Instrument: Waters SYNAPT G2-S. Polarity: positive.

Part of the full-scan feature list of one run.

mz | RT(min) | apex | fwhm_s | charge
192.102 | 3.20 | 1.8e3 | 17 | -
179.070 | 3.20 | 1.4e3 | 6 | -
137.060 | 3.20 | 8.9e2 | 8 | -
217.097 | 3.20 | 8.5e2 | 7 | -
164.037 | 3.20 | 8.5e2 | 4 | -
118.065 | 3.20 | 7.6e2 | 30 | -
205.097 | 3.20 | 6.3e2 | 10 | -
218.103 | 3.20 | 5.6e2 | 8 | -
119.049 | 3.20 | 5.4e2 | 9 | -
254.101 | 3.20 | 5.4e2 | 7 | -
212.091 | 3.20 | 5.3e2 | 12 | -
152.107 | 3.20 | 4.8e2 | 10 | -
234.133 | 3.20 | 4.6e2 | 7 | -
255.134 | 3.21 | 9.6e2 | 7 | -
239.139 | 3.21 | 9.6e2 | 8 | -
126.091 | 3.21 | 6.3e2 | 21 | -
551.630 | 3.21 | 5.5e2 | 23 | -
261.093 | 3.23 | 5.5e2 | 9 | -
272.093 | 3.23 | 5.4e2 | 9 | -
313.070 | 3.23 | 5.0e2 | 8 | -
145.028 | 3.26 | 4.4e2 | 11 | -
187.123 | 3.28 | 1.8e3 | 9 | 1
174.091 | 3.28 | 7.8e2 | 15 | -
138.051 | 3.28 | 6.0e2 | 9 | -
299.160 | 3.29 | 1.9e3 | 7 | -
124.039 | 3.29 | 9.7e2 | 15 | -
611.185 | 3.29 | 6.4e2 | 12 | -
477.225 | 3.29 | 5.1e2 | 7 | -
240.122 | 3.29 | 4.8e2 | 10 | -
269.091 | 3.29 | 4.5e2 | 7 | -
206.045 | 3.31 | 7.4e2 | 14 | -
133.101 | 3.31 | 6.1e2 | 19 | -
161.107 | 3.31 | 4.6e2 | 17 | -
148.112 | 3.33 | 1.7e3 | 8 | -
279.093 | 3.33 | 8.0e2 | 36 | -
550.626 | 3.33 | 7.4e2 | 29 | -
261.123 | 3.33 | 7.2e2 | 10 | -
251.139 | 3.35 | 2.1e3 | 18 | 1
219.113 | 3.35 | 1.8e3 | 12 | 1
191.118 | 3.35 | 1.5e3 | 14 | -
207.113 | 3.35 | 1.2e3 | 15 | -
285.122 | 3.35 | 1.0e3 | 11 | -
175.148 | 3.35 | 9.2e2 | 12 | -
146.096 | 3.35 | 7.1e2 | 9 | -
310.176 | 3.35 | 6.2e2 | 7 | -
209.128 | 3.35 | 6.2e2 | 21 | -
158.096 | 3.35 | 6.1e2 | 14 | -
423.162 | 3.35 | 5.9e2 | 13 | -
274.108 | 3.35 | 5.7e2 | 10 | -
197.128 | 3.35 | 5.2e2 | 11 | -
329.152 | 3.35 | 4.9e2 | 15 | -
176.107 | 3.35 | 4.9e2 | 16 | -
762.223 | 3.35 | 4.5e2 | 5 | -
134.096 | 3.36 | 1.4e3 | 15 | -
266.138 | 3.36 | 1.1e3 | 24 | -
177.164 | 3.36 | 9.0e2 | 27 | -
135.030 | 3.36 | 8.0e2 | 19 | -
181.097 | 3.36 | 8.0e2 | 7 | -
225.159 | 3.36 | 6.1e2 | 19 | -
130.049 | 3.36 | 5.9e2 | 18 | -
355.263 | 3.36 | 4.7e2 | 6 | -
445.111 | 3.36 | 4.7e2 | 6 | -
290.156 | 3.36 | 4.5e2 | 15 | -
146.060 | 3.38 | 2.2e3 | 20 | 1
368.170 | 3.38 | 1.1e3 | 6 | -
166.072 | 3.38 | 7.3e2 | 17 | -
411.198 | 3.38 | 5.2e2 | 12 | -
105.070 | 3.38 | 4.8e2 | 12 | -
153.056 | 3.38 | 4.6e2 | 15 | -
427.171 | 3.38 | 4.5e2 | 18 | -
247.074 | 3.40 | 1.6e3 | 13 | -
225.124 | 3.40 | 8.6e2 | 17 | -
246.170 | 3.40 | 8.4e2 | 13 | -
306.964 | 3.40 | 7.8e2 | 29 | -
322.938 | 3.40 | 7.7e2 | 12 | -
487.506 | 3.40 | 7.3e2 | 20 | -
269.080 | 3.40 | 6.5e2 | 6 | -
200.128 | 3.40 | 6.5e2 | 18 | -
153.041 | 3.40 | 6.1e2 | 12 | -
224.090 | 3.40 | 6.0e2 | 12 | -
178.086 | 3.40 | 5.9e2 | 30 | -
302.196 | 3.40 | 5.4e2 | 9 | -
331.132 | 3.40 | 4.9e2 | 9 | -
174.149 | 3.41 | 1.5e3 | 12 | -
158.027 | 3.41 | 1.3e3 | 8 | -
285.144 | 3.41 | 1.1e3 | 13 | -
212.103 | 3.41 | 8.5e2 | 5 | -
297.166 | 3.41 | 7.8e2 | 5 | -
258.083 | 3.41 | 7.3e2 | 13 | -
290.150 | 3.41 | 6.7e2 | 22 | -
238.106 | 3.41 | 6.3e2 | 8 | -
182.190 | 3.41 | 5.9e2 | 27 | -
363.161 | 3.41 | 5.8e2 | 24 | -
303.139 | 3.41 | 5.2e2 | 4 | -
194.080 | 3.41 | 5.2e2 | 11 | -
296.196 | 3.41 | 4.7e2 | 10 | -
182.067 | 3.43 | 1.3e3 | 22 | -
319.136 | 3.43 | 8.6e2 | 9 | -
310.165 | 3.43 | 8.2e2 | 10 | -
182.117 | 3.43 | 7.9e2 | 27 | -
335.109 | 3.43 | 7.1e2 | 17 | -
687.205 | 3.43 | 6.4e2 | 13 | -
267.119 | 3.43 | 5.9e2 | 12 | -
125.107 | 3.43 | 5.9e2 | 21 | -
424.197 | 3.43 | 5.6e2 | 10 | -
220.061 | 3.43 | 5.4e2 | 13 | -
269.009 | 3.43 | 5.2e2 | 8 | -
343.153 | 3.43 | 4.7e2 | 7 | -
195.112 | 3.45 | 1.0e3 | 16 | -
379.135 | 3.45 | 7.3e2 | 18 | -
265.154 | 3.45 | 5.8e2 | 13 | -
256.154 | 3.45 | 5.7e2 | 32 | -
210.112 | 3.45 | 4.8e2 | 12 | -
250.144 | 3.45 | 4.8e2 | 16 | -
235.107 | 3.45 | 4.7e2 | 11 | -
362.369 | 3.47 | 1.1e3 | 36 | -
267.101 | 3.47 | 9.6e2 | 8 | -
136.076 | 3.47 | 9.4e2 | 18 | -
193.098 | 3.47 | 7.8e2 | 24 | -
189.053 | 3.47 | 7.4e2 | 12 | -
167.082 | 3.47 | 7.1e2 | 23 | -
240.123 | 3.47 | 6.9e2 | 14 | -
835.246 | 3.47 | 6.1e2 | 10 | -
154.072 | 3.47 | 5.9e2 | 21 | -
365.101 | 3.47 | 5.0e2 | 8 | -
612.183 | 3.47 | 4.9e2 | 22 | -
388.394 | 3.47 | 4.8e2 | 28 | -
373.240 | 3.47 | 4.8e2 | 17 | -
457.088 | 3.48 | 2.5e3 | 9 | 1
123.044 | 3.48 | 2.4e3 | 8 | -
308.104 | 3.48 | 1.8e3 | 10 | -
257.095 | 3.48 | 1.7e3 | 13 | 1
419.133 | 3.48 | 1.5e3 | 8 | 1
107.049 | 3.48 | 1.5e3 | 14 | -
133.064 | 3.48 | 1.4e3 | 9 | -
266.149 | 3.48 | 1.2e3 | 18 | -
309.110 | 3.48 | 1.1e3 | 9 | -
310.212 | 3.48 | 1.1e3 | 11 | 1
154.123 | 3.48 | 8.0e2 | 13 | -
224.128 | 3.48 | 7.8e2 | 8 | -
149.060 | 3.48 | 7.3e2 | 28 | -
263.085 | 3.48 | 7.3e2 | 15 | -
285.112 | 3.48 | 6.9e2 | 6 | -
256.105 | 3.48 | 5.5e2 | 5 | -
191.143 | 3.48 | 5.4e2 | 18 | -
328.211 | 3.48 | 5.4e2 | 8 | -
274.165 | 3.48 | 5.0e2 | 15 | -
296.161 | 3.48 | 4.8e2 | 15 | -
223.144 | 3.48 | 4.5e2 | 23 | -
688.196 | 3.48 | 4.4e2 | 28 | -
441.114 | 3.50 | 1.7e3 | 7 | 1
283.111 | 3.50 | 1.1e3 | 33 | -
268.164 | 3.50 | 6.1e2 | 14 | -
184.096 | 3.50 | 5.4e2 | 10 | -
233.152 | 3.50 | 5.2e2 | 15 | -
339.122 | 3.50 | 5.0e2 | 12 | -
281.149 | 3.50 | 4.9e2 | 15 | -
762.218 | 3.50 | 4.8e2 | 22 | -
305.155 | 3.50 | 4.8e2 | 11 | -
237.148 | 3.53 | 1.5e3 | 8 | -
194.103 | 3.53 | 1.3e3 | 14 | -
487.062 | 3.53 | 1.2e3 | 8 | 1
154.086 | 3.53 | 1.1e3 | 25 | -
269.095 | 3.53 | 7.0e2 | 20 | -
255.065 | 3.53 | 6.5e2 | 10 | -
244.118 | 3.53 | 5.1e2 | 12 | -
193.133 | 3.53 | 4.6e2 | 34 | -
168.077 | 3.53 | 4.5e2 | 20 | -
471.088 | 3.55 | 9.0e2 | 9 | -
216.123 | 3.55 | 8.4e2 | 9 | -
239.175 | 3.55 | 5.2e2 | 9 | -
282.145 | 3.55 | 5.0e2 | 16 | -
762.213 | 3.55 | 4.5e2 | 10 | -
229.154 | 3.56 | 1.4e3 | 28 | -
244.097 | 3.56 | 6.3e2 | 17 | -
835.233 | 3.56 | 6.2e2 | 13 | -
205.097 | 3.56 | 5.4e2 | 19 | -
372.237 | 3.58 | 2.0e3 | 16 | -
515.536 | 3.58 | 1.1e3 | 38 | -
268.117 | 3.58 | 1.0e3 | 17 | -
269.149 | 3.58 | 9.2e2 | 18 | -
305.160 | 3.58 | 8.5e2 | 13 | -
319.175 | 3.58 | 6.4e2 | 16 | -
273.047 | 3.58 | 4.5e2 | 10 | -
493.279 | 3.60 | 1.3e3 | 16 | 1
213.087 | 3.60 | 8.5e2 | 15 | -
223.169 | 3.60 | 5.8e2 | 10 | -
236.055 | 3.60 | 5.2e2 | 14 | -
234.133 | 3.60 | 4.9e2 | 12 | -
292.164 | 3.60 | 4.9e2 | 10 | -
158.440 | 3.60 | 4.6e2 | 6 | -
165.066 | 3.63 | 1.5e3 | 12 | -
190.049 | 3.63 | 6.0e2 | 8 | -
223.132 | 3.63 | 5.2e2 | 8 | -
285.123 | 3.65 | 7.8e2 | 15 | -
199.063 | 3.65 | 7.5e2 | 21 | -
144.065 | 3.65 | 4.7e2 | 20 | -
382.243 | 3.67 | 2.5e3 | 5 | 1
160.097 | 3.67 | 5.0e2 | 13 | -
140.107 | 3.68 | 9.3e2 | 24 | -
112.051 | 3.68 | 6.8e2 | 19 | -
197.117 | 3.68 | 5.8e2 | 16 | -
302.149 | 3.68 | 5.7e2 | 11 | -
158.446 | 3.68 | 4.8e2 | 10 | -
137.071 | 3.70 | 7.9e2 | 14 | -
266.140 | 3.70 | 5.6e2 | 8 | -
256.103 | 3.72 | 1.6e3 | 16 | -
191.045 | 3.72 | 1.0e3 | 14 | -
158.081 | 3.72 | 9.6e2 | 18 | -
151.039 | 3.72 | 8.3e2 | 22 | -
493.283 | 3.72 | 7.3e2 | 9 | -
316.230 | 3.72 | 6.8e2 | 15 | -
211.145 | 3.72 | 4.6e2 | 30 | -
758.222 | 3.74 | 1.7e3 | 9 | -
112.112 | 3.74 | 9.4e2 | 24 | -
686.193 | 3.74 | 8.7e2 | 6 | -
230.157 | 3.74 | 4.5e2 | 11 | -
181.086 | 3.75 | 2.1e3 | 8 | -
343.150 | 3.75 | 6.0e2 | 8 | -
144.081 | 3.77 | 2.5e3 | 7 | 1
237.149 | 3.77 | 1.5e3 | 8 | -
267.058 | 3.77 | 1.3e3 | 18 | -
135.080 | 3.77 | 1.1e3 | 7 | -
217.097 | 3.77 | 7.4e2 | 19 | -
155.045 | 3.77 | 6.1e2 | 16 | -
198.074 | 3.77 | 5.5e2 | 25 | -
341.179 | 3.77 | 5.3e2 | 10 | -
267.136 | 3.77 | 5.2e2 | 11 | -
125.035 | 3.77 | 4.6e2 | 9 | -
379.135 | 3.80 | 1.0e3 | 11 | 1
335.109 | 3.80 | 9.3e2 | 9 | -
162.055 | 3.80 | 9.2e2 | 10 | -
423.162 | 3.80 | 7.8e2 | 12 | -
154.060 | 3.80 | 6.7e2 | 12 | -
266.137 | 3.80 | 4.4e2 | 9 | -
433.112 | 3.82 | 1.8e3 | 7 | 1
209.055 | 3.82 | 1.7e3 | 17 | 1
411.199 | 3.82 | 5.0e2 | 12 | -
177.164 | 3.83 | 1.5e3 | 9 | 1
258.083 | 3.83 | 6.6e2 | 10 | -
515.539 | 3.83 | 5.6e2 | 13 | -
103.054 | 3.85 | 1.1e3 | 8 | -
167.070 | 3.85 | 6.9e2 | 12 | -
399.124 | 3.85 | 5.8e2 | 8 | -
179.045 | 3.85 | 4.6e2 | 15 | -
118.065 | 3.87 | 1.1e3 | 27 | -
415.098 | 3.87 | 5.4e2 | 5 | -
178.050 | 3.88 | 1.9e3 | 10 | -
201.066 | 3.88 | 1.9e3 | 10 | 1
299.054 | 3.88 | 8.3e2 | 14 | -
114.091 | 3.88 | 8.0e2 | 11 | -
463.993 | 3.90 | 1.5e3 | 7 | 1
137.060 | 3.90 | 9.8e2 | 12 | -
157.076 | 3.92 | 1.8e3 | 8 | -
203.082 | 3.92 | 1.7e3 | 8 | -
130.065 | 3.92 | 1.5e3 | 10 | 1
263.103 | 3.92 | 1.5e3 | 8 | -
245.092 | 3.92 | 1.4e3 | 7 | 1
221.092 | 3.92 | 1.3e3 | 6 | -
132.044 | 3.92 | 1.2e3 | 9 | -
158.060 | 3.92 | 7.1e2 | 9 | -
177.055 | 3.92 | 5.2e2 | 10 | -
294.057 | 3.94 | 1.7e3 | 9 | 1
175.086 | 3.94 | 1.1e3 | 8 | 1
323.193 | 3.94 | 1.1e3 | 7 | -
197.117 | 3.94 | 5.2e2 | 8 | -
188.070 | 3.95 | 2.3e3 | 10 | 1
146.060 | 3.95 | 1.1e3 | 10 | -
114.066 | 3.95 | 6.9e2 | 12 | -
242.069 | 3.95 | 5.1e2 | 14 | -
246.054 | 3.95 | 4.4e2 | 12 | -
309.178 | 3.97 | 1.8e3 | 12 | 1
382.149 | 3.97 | 1.1e3 | 10 | 1
186.076 | 3.97 | 7.8e2 | 14 | -
144.385 | 3.97 | 5.7e2 | 12 | -
244.079 | 3.99 | 7.9e2 | 15 | -
123.117 | 3.99 | 5.7e2 | 9 | -
275.196 | 3.99 | 4.7e2 | 12 | -
144.362 | 4.00 | 6.0e2 | 8 | -
144.343 | 4.00 | 5.5e2 | 14 | -
332.133 | 4.02 | 1.2e3 | 10 | -
144.065 | 4.02 | 8.2e2 | 22 | -
154.085 | 4.02 | 7.0e2 | 12 | -
174.113 | 4.02 | 6.6e2 | 14 | -
144.266 | 4.02 | 5.5e2 | 12 | -
144.354 | 4.02 | 5.2e2 | 12 | -
144.288 | 4.02 | 4.8e2 | 7 | -
156.042 | 4.04 | 1.4e3 | 9 | -
283.162 | 4.04 | 1.2e3 | 12 | -
267.137 | 4.04 | 1.1e3 | 8 | -
144.367 | 4.04 | 7.0e2 | 17 | -
151.086 | 4.04 | 6.7e2 | 8 | -
215.048 | 4.04 | 6.1e2 | 9 | -
144.252 | 4.04 | 4.6e2 | 19 | -
134.060 | 4.07 | 8.9e2 | 11 | -
220.082 | 4.07 | 6.2e2 | 12 | -
238.092 | 4.08 | 1.2e3 | 10 | -
505.097 | 4.08 | 1.0e3 | 8 | -
256.048 | 4.08 | 7.9e2 | 9 | -
128.070 | 4.08 | 6.9e2 | 23 | -
179.049 | 4.08 | 6.2e2 | 14 | -
144.428 | 4.08 | 5.1e2 | 11 | -
135.030 | 4.08 | 4.9e2 | 13 | -
144.182 | 4.08 | 4.8e2 | 10 | -
279.133 | 4.10 | 2.3e3 | 13 | -
516.114 | 4.10 | 1.1e3 | 6 | 1
107.049 | 4.10 | 7.5e2 | 13 | -
144.401 | 4.10 | 7.0e2 | 11 | -
144.417 | 4.10 | 5.4e2 | 17 | -
219.135 | 4.10 | 5.4e2 | 13 | -
158.128 | 4.10 | 5.0e2 | 15 | -
323.058 | 4.10 | 4.9e2 | 4 | -
137.060 | 4.12 | 9.5e2 | 8 | -
162.022 | 4.12 | 8.9e2 | 16 | -
452.153 | 4.12 | 8.4e2 | 11 | -
380.133 | 4.12 | 8.3e2 | 10 | -
417.117 | 4.12 | 8.1e2 | 10 | -
265.120 | 4.12 | 7.7e2 | 9 | -
144.380 | 4.12 | 7.7e2 | 18 | -
242.100 | 4.12 | 7.0e2 | 10 | -
144.388 | 4.12 | 6.0e2 | 15 | -
144.321 | 4.12 | 5.9e2 | 11 | -
210.112 | 4.12 | 5.9e2 | 9 | -
165.091 | 4.12 | 5.6e2 | 11 | -
175.086 | 4.12 | 5.6e2 | 8 | -
178.086 | 4.12 | 5.4e2 | 17 | -
179.070 | 4.12 | 5.4e2 | 10 | -
144.337 | 4.12 | 5.2e2 | 12 | -
239.099 | 4.12 | 5.0e2 | 10 | -
243.101 | 4.12 | 4.6e2 | 5 | -
105.070 | 4.12 | 4.5e2 | 16 | -
353.031 | 4.12 | 4.5e2 | 11 | -
241.085 | 4.14 | 2.1e3 | 9 | -
165.054 | 4.14 | 1.9e3 | 9 | -
102.055 | 4.14 | 1.2e3 | 28 | -
130.086 | 4.14 | 9.4e2 | 9 | -
254.149 | 4.14 | 7.5e2 | 10 | -
136.039 | 4.14 | 6.7e2 | 14 | -
259.095 | 4.14 | 6.2e2 | 14 | -
222.096 | 4.14 | 6.2e2 | 5 | -
209.117 | 4.14 | 6.0e2 | 14 | -
223.075 | 4.14 | 5.8e2 | 9 | -
136.076 | 4.14 | 5.8e2 | 11 | -
203.107 | 4.14 | 5.8e2 | 9 | -
144.347 | 4.14 | 5.6e2 | 9 | -
133.101 | 4.14 | 5.5e2 | 13 | -
376.090 | 4.14 | 5.0e2 | 8 | -
168.065 | 4.14 | 5.0e2 | 11 | -
366.117 | 4.14 | 4.7e2 | 8 | -
148.097 | 4.15 | 2.2e3 | 10 | -
350.122 | 4.15 | 1.9e3 | 8 | 1
181.061 | 4.15 | 1.2e3 | 8 | -
152.071 | 4.15 | 7.2e2 | 11 | -
195.137 | 4.15 | 7.1e2 | 8 | -
207.137 | 4.15 | 6.3e2 | 10 | -
157.097 | 4.15 | 5.6e2 | 8 | -
213.069 | 4.15 | 5.3e2 | 7 | -
130.065 | 4.15 | 5.0e2 | 12 | -
194.067 | 4.15 | 4.6e2 | 9 | -
112.075 | 4.17 | 2.4e3 | 9 | -
196.082 | 4.17 | 9.2e2 | 29 | -
174.091 | 4.17 | 7.3e2 | 10 | -
192.032 | 4.17 | 6.8e2 | 9 | -
210.042 | 4.17 | 6.5e2 | 9 | -
199.107 | 4.17 | 6.4e2 | 8 | -
261.145 | 4.17 | 6.2e2 | 8 | -
126.054 | 4.17 | 5.8e2 | 15 | -
209.153 | 4.17 | 5.2e2 | 13 | -
280.136 | 4.17 | 5.0e2 | 12 | -
184.096 | 4.19 | 2.0e3 | 10 | -
172.096 | 4.19 | 1.2e3 | 11 | -
447.090 | 4.19 | 1.1e3 | 14 | 1
228.098 | 4.19 | 1.1e3 | 8 | -
132.065 | 4.19 | 8.6e2 | 14 | -
289.139 | 4.19 | 7.3e2 | 8 | -
213.123 | 4.19 | 7.2e2 | 7 | -
156.102 | 4.19 | 7.1e2 | 11 | -
231.134 | 4.19 | 7.0e2 | 10 | -
254.069 | 4.19 | 6.8e2 | 9 | -
269.149 | 4.19 | 6.8e2 | 10 | -
527.047 | 4.19 | 5.8e2 | 10 | -
183.042 | 4.19 | 5.5e2 | 6 | -
222.098 | 4.19 | 5.3e2 | 25 | -
165.065 | 4.19 | 4.6e2 | 12 | -
240.108 | 4.20 | 2.2e3 | 27 | -
378.084 | 4.20 | 1.5e3 | 10 | 1
129.054 | 4.20 | 1.3e3 | 10 | -
202.052 | 4.20 | 1.1e3 | 9 | -
125.071 | 4.20 | 1.0e3 | 9 | -
153.138 | 4.20 | 9.8e2 | 10 | -
217.118 | 4.20 | 9.7e2 | 8 | -
189.125 | 4.20 | 9.5e2 | 10 | -
138.022 | 4.20 | 9.4e2 | 10 | -
188.091 | 4.20 | 8.6e2 | 9 | -
175.108 | 4.20 | 8.4e2 | 9 | -
130.050 | 4.20 | 8.3e2 | 10 | -
243.134 | 4.20 | 7.9e2 | 9 | -
124.075 | 4.20 | 7.9e2 | 8 | -
149.096 | 4.20 | 7.4e2 | 10 | -
122.060 | 4.20 | 6.8e2 | 18 | -
